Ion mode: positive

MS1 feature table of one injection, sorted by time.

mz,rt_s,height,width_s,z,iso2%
688.519,1000,7.4e1,4,-,-
354.285,1000,5.7e1,3,-,-
464.399,1000,1.2e2,16,-,-
492.430,1000,1.1e2,4,-,-
516.426,1000,8.8e1,5,-,-
497.376,1000,7.3e1,4,-,-
688.631,1000,7.1e1,3,-,-
833.636,1000,4.8e1,7,-,-
708.496,1000,4.1e1,6,-,-
507.443,1001,1.7e2,12,-,-
547.473,1001,1.6e2,5,-,-
684.579,1001,1.2e2,3,-,-
639.533,1001,1.2e2,6,-,-
457.340,1001,1.1e2,7,-,-
273.163,1001,7.9e1,41,-,-
555.551,1001,6.2e1,3,-,-
413.372,1001,5.3e1,10,-,-
432.335,1001,3.9e1,3,-,-
979.811,1001,3.3e1,5,-,-
494.439,1001,1.7e2,36,-,-
657.541,1001,1.3e2,3,-,-
476.395,1001,9.4e1,10,-,-
497.467,1001,8.0e1,5,-,-
709.589,1001,7.3e1,4,-,-
837.605,1001,5.0e1,6,-,-
536.492,1002,1.7e2,5,-,-
533.364,1002,7.2e1,7,-,-
383.321,1002,4.7e1,4,-,-
353.285,1002,4.4e1,6,-,-
167.030,1002,1.7e2,4,-,-
423.348,1002,1.6e2,11,-,-
436.371,1002,1.5e2,21,-,-
511.482,1002,1.2e2,5,-,-
429.235,1002,1.1e2,4,-,-
261.141,1002,9.3e1,4,-,-
744.583,1002,9.0e1,6,-,-
403.291,1002,8.6e1,11,-,-
444.343,1002,5.5e1,5,-,-
865.657,1002,5.3e1,3,-,-
795.556,1002,4.9e1,6,-,-
799.599,1002,4.6e1,4,-,-
478.408,1003,1.2e2,9,-,-
483.447,1003,1.1e2,11,-,-
783.567,1003,9.6e1,4,-,-
711.584,1003,8.1e1,8,-,-
707.497,1003,7.6e1,3,1,-
749.548,1003,6.5e1,5,-,-
368.297,1003,6.1e1,8,-,-
395.328,1003,5.8e1,6,-,-
793.553,1003,5.6e1,6,-,-
437.369,1003,1.7e2,29,-,-
481.430,1003,1.5e2,4,-,-
501.398,1003,1.5e2,6,-,-
599.500,1003,1.4e2,8,-,-
567.451,1003,1.1e2,5,-,-
354.277,1003,6.7e1,5,-,-
681.542,1003,6.6e1,4,-,-
750.549,1003,5.4e1,5,-,-
613.505,1004,1.7e2,15,-,-
515.413,1004,1.4e2,9,-,-
394.312,1004,1.3e2,4,-,-
618.583,1004,1.2e2,7,-,-
443.327,1004,1.1e2,22,-,-
553.528,1004,9.6e1,4,-,-
514.424,1004,7.8e1,5,-,-
784.591,1004,6.3e1,5,-,-
745.573,1004,6.3e1,4,-,-
747.552,1004,5.8e1,6,-,-
635.425,1004,5.1e1,5,-,-
621.405,1004,3.9e1,4,-,-
479.415,1004,1.7e2,16,-,-
608.592,1004,1.7e2,8,-,-
425.368,1004,1.3e2,19,-,-
439.385,1004,1.2e2,10,-,-
685.567,1004,1.1e2,4,-,-
616.464,1004,1.0e2,6,-,-
500.398,1004,7.1e1,4,-,-
749.532,1004,6.1e1,3,-,-
707.478,1004,5.9e1,3,-,-
402.290,1004,4.9e1,4,-,-
761.575,1004,4.7e1,7,-,-
648.618,1005,1.2e2,3,-,-
492.421,1005,1.2e2,2,-,-
655.537,1005,1.1e2,3,-,-
691.637,1005,6.4e1,4,-,-
758.584,1005,5.2e1,8,-,-
336.281,1005,5.2e1,5,-,-
561.482,1005,1.5e2,3,-,-
495.438,1005,1.5e2,9,-,-
499.387,1005,1.5e2,5,-,-
504.417,1005,1.0e2,5,-,-
407.325,1005,8.4e1,16,-,-
419.328,1005,7.4e1,4,-,-
427.383,1005,7.3e1,10,-,-
498.485,1005,7.0e1,11,-,-
497.370,1005,6.9e1,5,-,-
431.322,1005,6.5e1,7,-,-
487.373,1006,1.6e2,4,-,-
627.514,1006,1.3e2,7,-,-
657.533,1006,1.3e2,5,-,-
641.533,1006,1.3e2,5,-,-
650.635,1006,1.0e2,5,-,-
731.570,1006,6.5e1,5,-,-
313.229,1006,6.3e1,6,-,-
583.482,1006,1.3e2,8,-,-
488.384,1006,8.4e1,5,-,-
431.327,1006,6.1e1,4,-,-
568.571,1007,1.1e2,8,-,-
490.408,1007,1.1e2,7,-,-
712.606,1007,9.4e1,6,-,-
923.734,1007,4.9e1,7,-,-
688.494,1007,4.5e1,4,-,-
576.519,1007,1.7e2,8,-,-
520.459,1007,1.3e2,20,-,-
673.541,1007,1.1e2,3,-,-
683.564,1007,8.7e1,10,-,-
512.498,1007,8.5e1,4,-,-
567.548,1007,8.3e1,7,-,-
470.432,1007,7.6e1,6,-,-
638.647,1007,7.2e1,7,-,-
697.573,1008,8.7e1,5,-,-
402.284,1008,5.8e1,10,-,-
924.251,1008,5.1e1,5,-,-
770.611,1008,5.0e1,4,-,-
556.568,1008,4.8e1,4,-,-
606.576,1008,1.6e2,7,-,-
631.527,1008,1.5e2,11,-,-
394.320,1008,1.0e2,5,-,-
516.423,1008,8.9e1,6,-,-
740.626,1008,6.6e1,12,-,-
791.588,1008,5.1e1,5,-,-
349.282,1008,4.1e1,3,-,-
533.460,1009,1.7e2,29,-,-
490.401,1009,9.6e1,4,-,-
273.160,1009,8.7e1,9,-,-
993.788,1009,3.3e1,4,-,-
650.604,1009,1.6e2,5,-,-
560.477,1009,1.6e2,6,-,-
659.538,1009,1.4e2,4,-,-
614.167,1009,1.2e2,6,1,-
703.540,1009,1.1e2,6,-,-
514.421,1009,8.9e1,6,-,-
426.378,1009,6.4e1,7,-,-
493.424,1010,1.7e2,14,-,-
636.598,1010,1.6e2,3,-,-
532.460,1010,1.2e2,9,-,-
146.977,1010,4.4e1,8,-,-
617.502,1010,1.7e2,7,-,-
605.525,1010,1.6e2,3,-,-
625.519,1010,1.5e2,11,-,-
423.350,1010,1.5e2,25,-,-
667.544,1010,9.6e1,10,-,-
717.571,1010,7.5e1,2,-,-
925.259,1010,5.1e1,6,-,-
611.513,1011,1.5e2,4,-,-
555.451,1011,1.5e2,11,-,-
655.530,1011,1.3e2,4,-,-
380.310,1011,8.8e1,11,-,-
413.369,1011,5.0e1,5,-,-
452.389,1011,1.3e2,26,-,-
698.585,1011,1.3e2,9,-,-
471.358,1011,1.2e2,25,-,-
539.417,1011,9.8e1,3,-,-
652.639,1011,9.3e1,4,-,-
713.587,1011,7.9e1,9,-,-
745.583,1011,7.2e1,7,-,-
413.376,1011,4.9e1,10,-,-
757.590,1011,4.9e1,5,-,-
772.587,1011,4.8e1,8,-,-
353.286,1011,4.4e1,3,-,-
602.525,1012,1.7e2,5,-,-
393.305,1012,1.6e2,15,-,-
603.513,1012,1.6e2,41,-,-
620.590,1012,1.6e2,3,-,-
546.466,1012,1.5e2,13,-,-
478.405,1012,1.4e2,6,-,-
455.389,1012,1.3e2,10,-,-
518.438,1012,1.3e2,17,-,-
596.595,1012,1.3e2,4,-,-
539.506,1012,1.2e2,4,-,-
466.401,1012,1.2e2,4,-,-
568.564,1012,1.1e2,5,1,-
701.573,1012,1.1e2,10,-,-
457.348,1012,1.0e2,7,-,-
488.393,1012,9.2e1,19,-,-
711.586,1012,8.5e1,3,-,-
474.372,1012,8.2e1,3,-,-
678.666,1012,7.5e1,5,-,-
833.625,1012,4.4e1,6,-,-
633.545,1012,1.7e2,6,-,-
534.467,1012,1.6e2,5,-,-
657.529,1012,1.5e2,5,-,-
495.444,1012,1.5e2,6,-,-
506.442,1012,1.4e2,20,-,-
464.402,1012,1.1e2,5,-,-
699.576,1012,1.0e2,5,-,-
460.364,1012,7.5e1,3,-,-
397.331,1012,7.4e1,10,-,-
427.380,1012,7.0e1,12,-,-
749.547,1012,6.3e1,6,-,-
727.606,1012,5.8e1,4,-,-
495.344,1012,5.7e1,5,-,-
761.570,1012,5.6e1,6,-,-
789.603,1012,5.4e1,11,-,-
716.674,1012,4.6e1,6,-,-
459.348,1013,1.7e2,23,-,-
597.506,1013,1.7e2,4,-,-
441.361,1013,1.6e2,9,-,-
639.530,1013,1.5e2,6,-,-
641.524,1013,1.2e2,6,-,-
684.566,1013,1.2e2,5,-,-
476.395,1013,9.8e1,12,-,-
102.087,1013,9.7e1,19,-,-
422.355,1013,7.5e1,7,-,-
500.405,1013,7.5e1,7,-,-
724.605,1013,7.1e1,6,-,-
747.570,1013,7.1e1,6,-,-
408.351,1013,6.3e1,6,-,-
737.596,1013,5.9e1,4,-,-
406.321,1013,5.4e1,4,-,-
626.549,1013,1.5e2,4,-,-
647.554,1013,1.5e2,6,-,-
640.543,1013,1.4e2,7,-,-
668.561,1013,1.0e2,5,-,-
653.539,1013,1.0e2,9,-,-
540.539,1013,9.3e1,4,-,-
553.532,1013,9.0e1,8,-,-
652.655,1013,6.9e1,6,-,-
354.279,1013,6.8e1,9,-,-
389.282,1013,6.4e1,5,-,-
782.658,1013,5.8e1,5,-,-
291.245,1013,5.5e1,5,-,-
418.321,1013,5.1e1,6,-,-
481.424,1014,1.6e2,11,-,-
410.346,1014,1.5e2,7,-,-
546.475,1014,1.4e2,7,-,-
660.607,1014,1.2e2,5,-,-
533.361,1014,7.1e1,7,-,-
458.352,1014,5.6e1,10,-,-
877.676,1014,4.0e1,5,-,-
495.436,1014,1.5e2,6,-,-
403.294,1014,1.1e2,17,-,-
448.358,1014,1.0e2,3,-,-
367.299,1014,1.0e2,8,-,-
660.507,1014,8.8e1,8,-,-
725.606,1014,8.3e1,11,-,-
486.380,1014,7.8e1,10,-,-
923.723,1014,5.3e1,5,-,-
382.318,1014,5.2e1,5,-,-
352.296,1014,4.4e1,6,-,-
773.609,1014,4.3e1,4,-,-
427.296,1014,4.1e1,3,-,-
508.455,1015,1.6e2,21,-,-
675.547,1015,1.1e2,6,-,-
699.590,1015,9.6e1,3,-,-
273.162,1015,9.3e1,11,-,-
705.529,1015,8.4e1,5,-,-
369.309,1015,8.0e1,25,-,-
742.616,1015,7.9e1,4,-,-
368.294,1015,6.1e1,7,-,-
533.464,1015,1.5e2,3,-,-
396.325,1015,1.3e2,16,-,-
554.538,1015,1.2e2,3,-,-
694.596,1015,9.3e1,6,-,-
714.561,1015,8.3e1,5,-,-
527.413,1016,1.6e2,5,-,-
588.507,1016,1.6e2,4,-,-
582.581,1016,1.3e2,3,-,-
629.517,1016,1.3e2,17,-,-
452.386,1016,1.2e2,5,-,-
413.269,1016,9.8e1,7,-,-
790.586,1016,7.1e1,7,-,-
408.341,1016,7.0e1,8,-,-
531.444,1017,1.6e2,4,-,-
511.397,1017,9.2e1,3,-,-
850.242,1017,8.8e1,5,1,90
444.336,1017,4.7e1,7,-,-
359.230,1017,4.4e1,6,-,-
404.299,1017,4.4e1,3,-,-
641.531,1017,1.3e2,5,-,-
593.557,1017,1.3e2,3,-,-
676.628,1017,1.0e2,3,-,-
472.364,1017,6.4e1,13,-,-
602.534,1018,1.7e2,5,-,-
603.505,1018,1.7e2,5,-,-
543.436,1018,1.7e2,4,-,-
496.439,1018,1.6e2,6,-,-
520.451,1018,1.5e2,8,-,-
568.459,1018,1.2e2,9,-,-
654.564,1018,1.1e2,4,-,-
511.482,1018,1.0e2,6,-,-
692.664,1018,8.0e1,4,-,-
395.326,1018,8.0e1,18,-,-
550.168,1018,7.2e1,3,-,-
715.611,1018,6.6e1,4,-,-
645.540,1018,1.4e2,9,-,-
611.533,1018,1.2e2,4,-,-
514.428,1018,9.3e1,4,-,-
483.451,1018,8.8e1,7,-,-
747.555,1018,7.5e1,5,-,-
379.295,1019,1.5e2,7,-,-
474.379,1019,7.9e1,7,-,-
755.604,1019,6.4e1,3,-,-
745.565,1019,5.7e1,6,-,-
778.536,1019,1.4e2,3,-,-
789.457,1019,1.1e2,3,-,-
516.423,1019,1.0e2,5,-,-
711.597,1019,9.6e1,4,-,-
685.567,1019,9.5e1,6,-,-
446.333,1019,7.3e1,5,-,-
497.468,1019,6.1e1,4,-,-
832.638,1019,5.3e1,5,-,-
832.226,1019,4.3e1,5,-,-
349.286,1019,3.5e1,4,-,-
655.532,1020,1.3e2,4,-,-
512.496,1020,9.2e1,9,-,-
457.343,1020,9.1e1,4,-,-
834.588,1020,8.1e1,5,-,-
412.361,1020,4.3e1,4,-,-
761.575,1020,4.1e1,4,-,-
560.482,1020,1.6e2,4,-,-
633.552,1020,1.5e2,4,-,-
584.482,1020,1.3e2,3,-,-
377.291,1020,7.8e1,6,-,-
662.613,1021,1.5e2,5,-,-
609.506,1021,1.3e2,6,-,-
453.400,1021,1.2e2,7,-,-
413.276,1021,7.3e1,5,-,-
426.384,1021,6.5e1,5,-,-
406.318,1021,6.5e1,6,-,-
484.472,1021,5.3e1,4,-,-
923.731,1021,5.2e1,5,-,-
702.207,1022,1.7e2,4,1,52
655.541,1022,1.5e2,10,-,-
392.294,1022,9.8e1,10,-,-
598.505,1022,1.7e2,11,-,-
544.456,1022,1.4e2,12,-,-
651.548,1022,1.2e2,7,-,-
669.548,1022,1.2e2,6,-,-
502.401,1022,1.2e2,4,-,-
681.564,1022,1.1e2,3,-,-
411.350,1022,1.1e2,42,-,-
717.570,1022,8.8e1,5,-,-
500.400,1022,7.8e1,12,-,-
613.506,1023,1.7e2,11,-,-
596.591,1023,1.5e2,6,-,-
582.576,1023,1.5e2,6,-,-
492.426,1023,1.4e2,6,-,-
595.583,1023,1.2e2,4,-,-
650.645,1023,1.2e2,3,-,-
460.357,1023,8.7e1,9,-,-
740.611,1023,8.5e1,3,-,-
788.605,1023,6.5e1,10,-,-
458.352,1023,6.3e1,9,-,-
434.359,1023,6.1e1,8,-,-
743.625,1023,5.6e1,3,-,-
512.404,1023,1.6e2,35,-,-
499.390,1023,1.6e2,92,-,-
702.538,1023,1.6e2,30,1,-
568.555,1023,1.5e2,3,-,-
438.374,1023,1.4e2,22,-,-
640.534,1023,1.4e2,8,-,-
667.541,1023,1.3e2,7,-,-
684.573,1023,1.2e2,6,-,-
697.583,1023,1.1e2,11,-,-
726.626,1023,1.0e2,8,-,-
367.304,1023,9.7e1,19,-,-
384.339,1023,7.8e1,3,-,-
920.716,1023,7.7e1,7,-,-
369.314,1023,7.4e1,5,-,-
704.522,1023,7.3e1,5,-,-
211.165,1023,6.7e1,3,-,-
919.722,1023,6.1e1,5,-,-
686.581,1024,1.7e2,5,-,-
647.553,1024,1.7e2,9,-,-
670.566,1024,1.6e2,14,-,-
643.531,1024,1.6e2,22,-,-
645.543,1024,1.5e2,10,-,-
478.411,1024,1.5e2,12,-,-
641.519,1024,1.5e2,4,-,-
511.474,1024,1.4e2,14,-,-
406.322,1024,1.3e2,5,-,-
540.527,1024,1.3e2,19,-,-
701.575,1024,1.3e2,9,-,-
431.329,1024,1.2e2,8,-,-
711.584,1024,1.1e2,3,-,-
680.572,1024,1.1e2,7,-,-
497.459,1024,1.0e2,8,-,-
193.155,1024,7.3e1,3,-,-
533.351,1024,7.0e1,5,-,-
498.499,1024,5.8e1,8,-,-
434.350,1024,5.7e1,5,-,-
1043.864,1024,5.7e1,4,-,-
964.752,1024,5.5e1,4,-,-
532.457,1024,1.5e2,4,-,-
381.312,1024,1.4e2,67,-,-
698.599,1024,1.2e2,6,-,-
652.551,1024,1.2e2,4,-,-
462.381,1024,1.2e2,27,-,-
448.361,1024,1.0e2,11,-,-
